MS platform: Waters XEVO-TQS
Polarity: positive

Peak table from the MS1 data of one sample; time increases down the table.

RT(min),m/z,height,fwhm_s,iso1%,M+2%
2.16,252.924,5.9e6,51,-,-
2.16,180.243,5.8e6,47,-,-
2.16,178.321,5.4e6,10,-,-
2.16,147.711,5.4e6,16,-,-
2.16,180.179,5.1e6,39,-,-
2.16,270.469,4.8e6,10,-,-
2.16,148.095,4.7e6,31,-,-
2.16,251.387,4.7e6,39,-,-
2.16,148.159,4.4e6,33,-,-
2.19,145.277,1.0e8,57,-,-
2.19,146.686,6.5e7,57,-,-
2.19,146.494,4.3e7,59,-,-
2.19,178.642,3.9e7,45,-,-
2.19,59.972,3.6e7,14,-,-
2.19,59.075,3.5e7,14,-,-
2.19,59.908,3.4e7,14,-,-
2.19,180.883,3.3e7,218,-,-
2.19,59.779,3.1e7,14,-,-
2.19,59.844,3.1e7,14,-,-
2.19,59.715,2.9e7,14,-,-
2.19,181.395,2.7e7,20,-,-
2.19,59.651,2.5e7,14,-,-
2.19,59.395,2.1e7,14,-,-
2.19,179.538,1.7e7,16,-,-
2.19,234.226,1.6e7,80,-,-
2.19,233.585,1.5e7,94,-,-
2.19,146.302,1.4e7,14,-,-
2.19,234.354,1.3e7,20,-,-
2.19,145.789,1.2e7,18,-,-
2.19,181.523,1.2e7,16,-,-
2.19,145.597,1.0e7,18,-,-
2.19,145.853,1.0e7,37,-,-
2.19,236.403,9.5e6,18,-,-
2.19,279.114,7.6e6,47,-,-
2.19,56.257,7.1e6,12,-,-
2.19,253.052,6.7e6,67,-,-
2.19,179.986,6.3e6,41,-,-
2.19,55.616,5.8e6,10,-,-
2.19,153.090,5.7e6,22,-,-
2.19,56.321,5.5e6,10,-,-
2.19,153.026,5.5e6,27,-,-
2.19,179.730,5.1e6,37,-,-
2.19,153.154,5.1e6,29,-,-
2.19,55.552,4.9e6,10,-,-
2.19,161.351,4.9e6,10,-,-
2.19,153.282,4.7e6,18,-,-
2.19,197.149,4.7e6,84,-,-
2.19,152.770,4.1e6,22,-,-
2.19,222.059,4.1e6,10,-,-
2.19,153.346,4.0e6,33,-,-
2.19,60.740,3.8e6,16,-,-
2.19,171.982,3.8e6,18,-,-
2.19,60.612,3.6e6,12,-,-
2.19,324.641,3.4e6,51,-,-
2.19,153.410,3.2e6,18,-,-
2.19,111.207,3.2e6,16,-,-
2.19,83.284,3.2e6,8,-,-
2.19,184.277,3.1e6,22,-,-
2.19,196.893,2.9e6,14,-,-
2.19,172.046,2.8e6,20,-,-
2.23,144.765,1.2e8,82,-,-
2.23,145.341,1.0e8,18,-,-
2.23,144.509,9.3e7,59,-,-
2.23,145.405,8.2e7,14,-,-
2.23,146.814,7.5e7,41,-,-
2.23,146.878,7.2e7,57,-,-
2.23,147.006,7.1e7,57,-,-
2.23,147.134,6.9e7,57,-,-
2.23,147.262,6.0e7,57,-,-
2.23,147.326,6.0e7,16,-,-
2.23,144.445,5.8e7,80,-,-
2.23,146.558,5.5e7,57,-,-
2.23,145.469,5.0e7,14,-,-
2.23,147.390,4.6e7,14,-,-
2.23,60.036,3.4e7,14,-,-
2.23,58.883,3.4e7,14,-,-
2.23,59.203,3.2e7,14,-,-
2.23,58.947,3.1e7,16,-,-
2.23,60.164,3.1e7,14,-,-
2.23,58.755,3.1e7,16,-,-
2.23,58.819,2.9e7,16,-,-
2.23,58.691,2.7e7,14,-,-
2.23,147.454,2.6e7,14,-,-
2.23,60.228,2.6e7,16,-,-
2.23,60.292,2.5e7,14,-,-
2.23,59.587,2.2e7,14,-,-
2.23,60.356,2.1e7,14,-,-
2.23,236.147,1.8e7,100,-,-
2.23,235.763,1.7e7,112,-,-
2.23,236.275,1.4e7,63,-,-
2.23,145.918,1.1e7,41,-,-
2.23,146.238,1.1e7,16,-,-
2.23,58.499,1.1e7,14,-,-
2.23,145.982,1.1e7,55,-,-
2.23,144.252,1.0e7,18,-,-
2.23,344.298,9.7e6,10,-,-
2.23,55.745,7.3e6,10,-,-
2.23,179.666,7.1e6,31,-,-
2.23,56.193,6.7e6,12,-,-
2.23,144.188,6.6e6,12,-,-
